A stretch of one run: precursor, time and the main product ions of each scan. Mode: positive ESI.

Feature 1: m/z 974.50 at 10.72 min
MZ | Rel. Int. [%]
:-: | :-:
694.3925 | 13
946.3545 | 15
950.5082 | 31
951.4990 | 33
952.3418 | 15
952.4243 | 11
952.5695 | 13
953.3253 | 13
954.4062 | 17
955.4115 | 15
955.7398 | 12
956.1459 | 15
956.5739 | 11
958.3654 | 13
958.5916 | 21
959.5642 | 29
960.1823 | 16
963.4796 | 26
964.1287 | 15
965.5266 | 100
966.5417 | 46
967.5300 | 19
968.5699 | 20
971.1858 | 22
971.4105 | 16
971.5950 | 13
972.0056 | 13
972.6017 | 17

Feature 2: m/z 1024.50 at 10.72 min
MZ | Rel. Int. [%]
:-: | :-:
988.4402 | 13
995.5885 | 11
1000.5583 | 11
1002.3325 | 14
1002.6276 | 19
1005.4684 | 12
1007.3873 | 15
1008.4133 | 26
1008.5410 | 21
1009.5475 | 100
1010.2439 | 17
1010.5617 | 99
1011.0790 | 13
1011.3608 | 15
1011.5472 | 24
1012.5345 | 17
1013.4169 | 17
1013.5728 | 17
1014.3507 | 12
1015.2010 | 12
1015.6211 | 33
1016.3539 | 17
1016.6169 | 23
1018.9706 | 13
1019.4695 | 11
1019.9195 | 30
1022.2371 | 12
1022.3708 | 24

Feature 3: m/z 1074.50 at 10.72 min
MZ | Rel. Int. [%]
:-: | :-:
1038.8478 | 7
1043.8607 | 10
1051.5391 | 11
1052.4746 | 7
1053.5856 | 100
1054.6045 | 58
1055.4858 | 11
1055.5664 | 16
1057.4468 | 7
1057.8601 | 7
1058.1449 | 7
1060.2335 | 19
1060.4155 | 13
1060.6375 | 8
1061.6575 | 13
1063.2687 | 17
1064.4294 | 9
1066.4854 | 14
1067.0020 | 10
1067.5546 | 18
1068.5400 | 7
1068.8677 | 14
1069.5221 | 7
1069.6042 | 18
1070.6388 | 9
1071.7031 | 7
1072.4377 | 20
1072.6691 | 9

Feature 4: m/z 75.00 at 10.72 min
MZ | Rel. Int. [%]
:-: | :-:
51.0233 | 3
53.0035 | 5
53.0398 | 3
55.0536 | 4
57.0343 | 2
57.0546 | 3
59.0508 | 100
60.0479 | 7
60.0780 | 8
61.0308 | 9
61.0422 | 4
69.0462 | 10
70.0673 | 8
72.0831 | 3
73.0618 | 5

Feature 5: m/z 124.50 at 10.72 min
MZ | Rel. Int. [%]
:-: | :-:
51.0241 | 6
57.0334 | 5
57.0689 | 9
58.0651 | 33
59.0495 | 26
59.0739 | 12
60.0474 | 7
65.0390 | 12
69.0700 | 7
70.0665 | 6
72.0816 | 17
73.0651 | 35
77.0399 | 7
84.0487 | 5
84.9622 | 7
91.0549 | 11
100.0787 | 8
107.0771 | 10
108.0797 | 17
109.0728 | 9
113.0627 | 5
114.0904 | 15
115.0972 | 6
118.0879 | 100
120.0614 | 6
121.0308 | 20
122.0325 | 8
122.0969 | 16

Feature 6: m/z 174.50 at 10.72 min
MZ | Rel. Int. [%]
:-: | :-:
55.0547 | 25
65.0388 | 29
73.0650 | 32
77.0384 | 36
84.9595 | 55
91.0544 | 25
93.0630 | 26
103.0552 | 29
107.0510 | 28
117.0654 | 25
120.0800 | 30
121.0975 | 31
128.0648 | 24
131.0818 | 43
133.0641 | 34
135.0422 | 60
137.0981 | 26
149.0221 | 100
155.1025 | 31
157.0866 | 34
159.0634 | 42
160.0788 | 26
163.0416 | 42
163.1266 | 33
167.0806 | 36
170.0940 | 31
171.0992 | 23
171.1412 | 33

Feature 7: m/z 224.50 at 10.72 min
MZ | Rel. Int. [%]
:-: | :-:
55.0547 | 15
69.0695 | 16
73.0655 | 21
91.0547 | 24
93.0683 | 22
107.0857 | 16
111.1155 | 22
119.0840 | 16
121.0662 | 27
129.0679 | 21
131.0909 | 19
145.0998 | 17
149.0215 | 99
152.0681 | 14
159.0645 | 32
163.0755 | 16
165.0560 | 27
167.0622 | 14
177.0522 | 22
177.1285 | 19
188.0710 | 17
202.0934 | 18
203.1404 | 16
205.1583 | 100
206.1628 | 14
217.1012 | 30
219.1737 | 22
220.1804 | 50

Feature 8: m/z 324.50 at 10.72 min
MZ | Rel. Int. [%]
:-: | :-:
112.8933 | 12
161.0711 | 13
174.0905 | 14
191.0829 | 12
198.0788 | 12
213.1052 | 12
215.1159 | 12
216.0993 | 21
227.1172 | 18
231.1127 | 13
241.0976 | 29
255.1114 | 28
269.1273 | 17
270.1231 | 14
283.1057 | 36
284.1071 | 19
287.1340 | 18
291.1362 | 13
297.2455 | 11
299.1415 | 15
300.2168 | 13
301.1130 | 62
302.1221 | 16
305.0948 | 16
310.1992 | 20
315.1344 | 100
316.1310 | 30
317.1165 | 15

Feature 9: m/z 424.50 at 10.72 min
MZ | Rel. Int. [%]
:-: | :-:
89.0600 | 32
112.8963 | 32
133.0882 | 41
139.1097 | 27
185.1161 | 60
207.0339 | 45
208.0444 | 35
221.0866 | 70
262.7500 | 27
295.1093 | 66
296.1009 | 33
299.1375 | 100
300.1378 | 27
301.1263 | 27
341.0149 | 30
365.2274 | 36
403.1765 | 44
404.0912 | 34
405.1916 | 25
406.1689 | 49
407.1700 | 55
409.2036 | 85
410.3367 | 25
411.2353 | 31
415.2904 | 26
416.2810 | 32
418.2831 | 29
419.2059 | 51

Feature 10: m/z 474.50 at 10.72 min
MZ | Rel. Int. [%]
:-: | :-:
112.8925 | 16
133.0855 | 20
147.0624 | 28
177.1104 | 15
207.0318 | 20
221.0844 | 25
273.1196 | 14
295.0991 | 18
305.1444 | 15
341.0138 | 98
342.0149 | 23
343.0134 | 24
369.1190 | 30
428.2664 | 16
429.0908 | 57
430.0931 | 30
445.1171 | 100
446.1175 | 54
447.1173 | 24
453.1871 | 13
457.2560 | 20
459.1619 | 19
459.2800 | 15
461.1606 | 14
462.1528 | 25
464.2635 | 13
464.7918 | 17
465.3347 | 14

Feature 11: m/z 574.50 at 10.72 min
MZ | Rel. Int. [%]
:-: | :-:
133.0883 | 9
341.1057 | 6
343.1665 | 11
344.1725 | 13
345.1820 | 46
346.1816 | 11
468.2528 | 7
469.2514 | 9
470.2670 | 100
471.2698 | 42
472.2827 | 7
551.2275 | 9
553.2488 | 9
559.4774 | 10
560.4647 | 7
561.4046 | 7
561.4860 | 11
562.1188 | 7
562.3925 | 6
562.4913 | 8
563.2410 | 6
564.3643 | 9
564.4058 | 6
567.2095 | 7
568.2748 | 9
569.2786 | 6
570.3137 | 7
571.2785 | 8

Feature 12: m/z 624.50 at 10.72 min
MZ | Rel. Int. [%]
:-: | :-:
221.0832 | 18
222.0875 | 11
355.0689 | 62
356.0711 | 28
357.0740 | 13
601.2614 | 18
602.3580 | 12
604.3321 | 14
607.4384 | 18
608.3867 | 16
609.2775 | 12
609.4455 | 11
610.1859 | 100
611.1802 | 69
611.2919 | 14
612.1801 | 63
613.1846 | 33
613.3188 | 17
613.4199 | 20
615.3110 | 20
615.4429 | 14
616.1831 | 12
616.3174 | 12
617.3394 | 22
617.4594 | 23
618.3371 | 15
619.4848 | 43
620.4963 | 19

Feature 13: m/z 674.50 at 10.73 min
MZ | Rel. Int. [%]
:-: | :-:
299.1398 | 44
341.0152 | 29
355.0746 | 36
429.0866 | 100
429.1655 | 50
430.0847 | 25
431.0880 | 34
651.2588 | 38
652.4163 | 26
653.3191 | 88
654.3094 | 28
655.2357 | 30
655.3137 | 47
655.3880 | 23
657.3464 | 37
658.3703 | 25
660.2478 | 25
662.2802 | 27
663.3045 | 32
663.4057 | 31
664.3154 | 40
664.4377 | 26
665.2606 | 40
667.2539 | 41
669.3100 | 56
671.3201 | 33
672.2023 | 23
672.3799 | 34

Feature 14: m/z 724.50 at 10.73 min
MZ | Rel. Int. [%]
:-: | :-:
634.1860 | 51
701.2550 | 52
701.3278 | 60
701.3850 | 36
702.3850 | 56
703.2574 | 100
703.3832 | 40
705.3094 | 36
706.1719 | 38
707.4177 | 62
708.4238 | 48
709.3770 | 40
710.3271 | 48
713.3172 | 42
714.3040 | 56
715.3284 | 50
716.2529 | 61
717.2370 | 44
717.3693 | 67
718.3029 | 30
719.2292 | 83
719.3792 | 73
720.2427 | 32
721.2134 | 81
722.4387 | 63

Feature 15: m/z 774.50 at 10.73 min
MZ | Rel. Int. [%]
:-: | :-:
281.0500 | 26
371.1008 | 21
504.1347 | 21
751.3085 | 50
752.4756 | 28
753.3805 | 69
755.3398 | 53
755.4791 | 22
757.3640 | 63
758.1986 | 26
758.2388 | 39
759.2407 | 53
759.3249 | 31
760.2157 | 30
761.2220 | 22
761.4557 | 52
762.2811 | 29
762.3960 | 100
763.3190 | 72
765.4183 | 37
766.1677 | 52
766.4548 | 35
767.3320 | 70
768.5240 | 39
769.4626 | 41
771.3516 | 30
771.3989 | 26
772.3835 | 67

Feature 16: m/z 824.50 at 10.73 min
MZ | Rel. Int. [%]
:-: | :-:
355.0699 | 28
527.2169 | 20
795.4897 | 28
800.4683 | 22
801.3935 | 74
802.3897 | 31
802.4855 | 34
803.3646 | 55
804.3988 | 48
805.3685 | 41
806.4020 | 28
807.2894 | 21
809.2840 | 33
810.2994 | 30
810.8944 | 28
811.2838 | 23
814.3802 | 21
815.4086 | 98
816.3127 | 37
817.4421 | 100
818.4260 | 74
819.3370 | 20
819.4292 | 40
820.3716 | 29
820.4598 | 29
821.3799 | 48
822.3497 | 24
824.4933 | 46

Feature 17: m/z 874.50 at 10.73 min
MZ | Rel. Int. [%]
:-: | :-:
849.1330 | 12
851.2781 | 18
851.5253 | 18
852.4286 | 13
853.5260 | 12
854.5070 | 13
855.3828 | 12
855.4434 | 16
857.3942 | 21
857.7115 | 12
858.5657 | 13
859.4601 | 21
860.5393 | 15
861.4423 | 100
862.3276 | 13
862.4288 | 12
862.4561 | 18
863.1506 | 13
863.3477 | 13
863.4609 | 18
865.3315 | 24
866.3789 | 19
866.5359 | 12
867.5143 | 16
868.2139 | 15
868.5634 | 13
869.8167 | 12
871.3250 | 12

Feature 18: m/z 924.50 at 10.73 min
MZ | Rel. Int. [%]
:-: | :-:
898.1619 | 9
901.4399 | 9
903.4248 | 11
903.4721 | 15
904.4149 | 11
904.5624 | 12
905.4728 | 100
906.4676 | 38
907.4730 | 36
908.2269 | 11
908.3805 | 15
910.7589 | 10
911.2341 | 10
911.5591 | 10
912.4232 | 8
912.5470 | 16
915.4308 | 8
916.5634 | 10
918.3928 | 8
918.7717 | 8
919.2256 | 8
919.3754 | 10
919.4543 | 14
920.4380 | 9
920.5533 | 8
921.4713 | 28
922.0193 | 12
922.5071 | 27

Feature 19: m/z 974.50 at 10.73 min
MZ | Rel. Int. [%]
:-: | :-:
902.1908 | 18
947.5366 | 28
950.5027 | 57
951.5176 | 55
952.4806 | 18
952.5672 | 25
953.4368 | 17
954.5939 | 25
955.5400 | 18
955.8141 | 20
957.1053 | 18
959.5410 | 19
960.1666 | 26
962.1630 | 24
962.4684 | 25
963.4861 | 29
963.5549 | 25
964.3573 | 18
965.4073 | 18
965.5199 | 100
966.5400 | 62
967.5228 | 51
967.8311 | 22
968.3989 | 22
970.5482 | 25
971.4265 | 19
971.5988 | 37
972.5980 | 49

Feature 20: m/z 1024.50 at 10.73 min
MZ | Rel. Int. [%]
:-: | :-:
990.4063 | 13
991.6041 | 14
992.6400 | 16
1001.8661 | 19
1003.2578 | 16
1004.6342 | 15
1005.4692 | 18
1009.1078 | 12
1009.5549 | 100
1010.5571 | 59
1011.5652 | 39
1012.6313 | 12
1014.3823 | 12
1015.3833 | 15
1015.4270 | 12
1015.6115 | 15
1016.4001 | 20
1017.2719 | 12
1017.5773 | 15
1018.3172 | 12
1018.6372 | 12
1019.0474 | 12
1019.5717 | 19
1020.3990 | 13
1020.4770 | 13
1021.6055 | 13
1021.8398 | 17
1022.4584 | 12

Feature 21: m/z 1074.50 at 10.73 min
MZ | Rel. Int. [%]
:-: | :-:
1004.3187 | 8
1053.5691 | 100
1054.3447 | 8
1054.5950 | 51
1055.0011 | 7
1055.3695 | 10
1055.5465 | 8
1055.6084 | 15
1056.5718 | 21
1057.2236 | 10
1058.4403 | 7
1058.5916 | 14
1059.1421 | 11
1059.6156 | 7
1060.6686 | 11
1061.1526 | 9
1062.5044 | 10
1063.5359 | 7
1064.6362 | 7
1065.1669 | 8
1065.4966 | 19
1066.5297 | 7
1067.5615 | 14
1068.6013 | 9
1069.5546 | 7
1070.4784 | 7
1071.4120 | 8
1072.0778 | 9

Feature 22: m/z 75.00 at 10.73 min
MZ | Rel. Int. [%]
:-: | :-:
50.0125 | 2
53.0024 | 10
55.0511 | 2
56.0476 | 5
57.0567 | 3
58.0667 | 2
58.9941 | 5
59.0493 | 100
60.0485 | 9
60.0816 | 5
61.0361 | 8
69.0442 | 24
72.0803 | 4

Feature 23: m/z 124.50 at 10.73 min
MZ | Rel. Int. [%]
:-: | :-:
53.0400 | 8
58.0642 | 67
59.0490 | 40
59.0718 | 19
65.0381 | 23
66.0456 | 7
70.0642 | 9
72.0787 | 9
73.0640 | 14
77.0371 | 18
79.0518 | 8
80.0477 | 8
91.0530 | 12
93.0369 | 9
93.0550 | 11
102.0493 | 10
106.0615 | 8
108.0774 | 17
109.0090 | 6
110.0702 | 7
114.0916 | 9
115.0551 | 6
118.0850 | 100
119.0501 | 7
119.0839 | 7
120.0820 | 10
121.0283 | 16
122.0960 | 15

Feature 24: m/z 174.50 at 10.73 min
MZ | Rel. Int. [%]
:-: | :-:
55.0524 | 20
59.0490 | 20
73.0629 | 40
77.0373 | 32
79.0523 | 27
93.0662 | 33
107.0824 | 20
109.0993 | 22
115.0557 | 23
121.0294 | 21
132.0804 | 23
133.0677 | 20
135.0443 | 56
135.0956 | 33
143.0706 | 35
149.0222 | 100
150.1307 | 21
151.1084 | 30
156.0845 | 25
157.0856 | 29
158.0946 | 22
161.0704 | 22
162.1095 | 33
163.0405 | 54
163.1237 | 31
170.0966 | 23
171.1499 | 28
172.1122 | 26

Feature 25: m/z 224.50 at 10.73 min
MZ | Rel. Int. [%]
:-: | :-:
73.0651 | 11
93.0697 | 11
111.1204 | 11
119.0850 | 12
121.0627 | 15
129.0694 | 18
141.0003 | 11
145.1003 | 16
148.0847 | 11
149.0230 | 80
158.0283 | 13
159.0656 | 32
161.0973 | 10
165.0567 | 19
171.1015 | 12
177.0549 | 12
177.1268 | 21
181.0960 | 10
191.1139 | 13
193.1259 | 11
203.1414 | 12
205.1599 | 100
206.1633 | 16
207.1702 | 11
217.1087 | 30
219.1778 | 14
220.1818 | 21
222.1099 | 11

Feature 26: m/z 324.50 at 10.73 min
MZ | Rel. Int. [%]
:-: | :-:
85.0286 | 14
112.8958 | 20
114.8945 | 13
130.0684 | 14
133.0860 | 14
162.0907 | 15
174.0915 | 26
189.0979 | 14
190.0878 | 14
191.0861 | 30
212.1045 | 21
215.1192 | 31
227.1227 | 20
228.0906 | 17
231.1133 | 19
241.0984 | 49
243.1139 | 20
255.1128 | 49
269.1285 | 15
283.1073 | 40
285.1050 | 15
287.1404 | 24
297.1975 | 22
299.1477 | 16
301.1252 | 39
308.2776 | 15
315.1377 | 100
317.1167 | 13

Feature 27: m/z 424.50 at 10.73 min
MZ | Rel. Int. [%]
:-: | :-:
112.8944 | 25
133.0868 | 31
149.0249 | 28
185.1136 | 33
207.0337 | 24
209.0340 | 27
221.0836 | 29
281.0511 | 31
295.1028 | 44
299.1381 | 100
300.1420 | 23
341.0244 | 28
385.1626 | 22
386.1546 | 22
401.1926 | 36
403.1777 | 28
409.1886 | 63
410.1177 | 30
411.2231 | 30
412.2795 | 41
413.1257 | 23
413.2808 | 33
415.0978 | 40
415.2003 | 50
417.1590 | 46
418.1543 | 25
419.1447 | 25
420.2666 | 34

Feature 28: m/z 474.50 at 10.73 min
MZ | Rel. Int. [%]
:-: | :-:
73.0459 | 19
133.0854 | 15
147.0667 | 23
149.0514 | 16
207.0357 | 16
221.0857 | 27
281.0533 | 18
303.1427 | 18
305.1524 | 19
341.0202 | 100
342.0208 | 23
343.0206 | 28
369.1226 | 27
429.0905 | 61
430.0926 | 35
431.0883 | 26
445.1210 | 72
446.1216 | 41
447.1272 | 24
452.1876 | 14
453.2075 | 18
457.1984 | 22
460.2419 | 15
463.1482 | 17
463.2794 | 20
465.2397 | 17
467.2009 | 23
470.2623 | 16

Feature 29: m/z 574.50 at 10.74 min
MZ | Rel. Int. [%]
:-: | :-:
112.8977 | 4
133.0857 | 5
297.0974 | 6
341.1198 | 6
343.1717 | 9
344.1762 | 15
345.1848 | 32
346.1912 | 9
469.2556 | 6
470.2697 | 100
471.2751 | 33
472.2719 | 8
543.3110 | 4
552.2180 | 4
552.5021 | 4
553.1980 | 4
553.2600 | 4
559.4810 | 13
560.4620 | 4
561.4915 | 7
563.5427 | 5
564.3576 | 5
565.2350 | 4
568.2471 | 5
569.2961 | 5
570.3065 | 4
571.2629 | 7
571.4553 | 4

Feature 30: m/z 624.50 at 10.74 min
MZ | Rel. Int. [%]
:-: | :-:
221.0823 | 11
281.0484 | 16
355.0678 | 47
356.0673 | 25
357.0636 | 17
601.4480 | 13
603.3449 | 14
604.3654 | 14
606.2972 | 12
607.4353 | 14
608.3958 | 11
609.2892 | 10
610.1837 | 100
611.1779 | 51
612.1782 | 47
613.1843 | 15
613.3406 | 12
613.4193 | 11
614.1860 | 12
614.3467 | 10
615.3034 | 20
615.4385 | 20
616.1802 | 9
617.3373 | 13
617.4653 | 18
618.3281 | 11
618.4715 | 10
619.4873 | 16

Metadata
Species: Homo sapiens
Acquired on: TripleTOF 5600+
Clinical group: NASH with hepatocellular carcinoma
Method: SWATH positive mode
Material: serum
Project: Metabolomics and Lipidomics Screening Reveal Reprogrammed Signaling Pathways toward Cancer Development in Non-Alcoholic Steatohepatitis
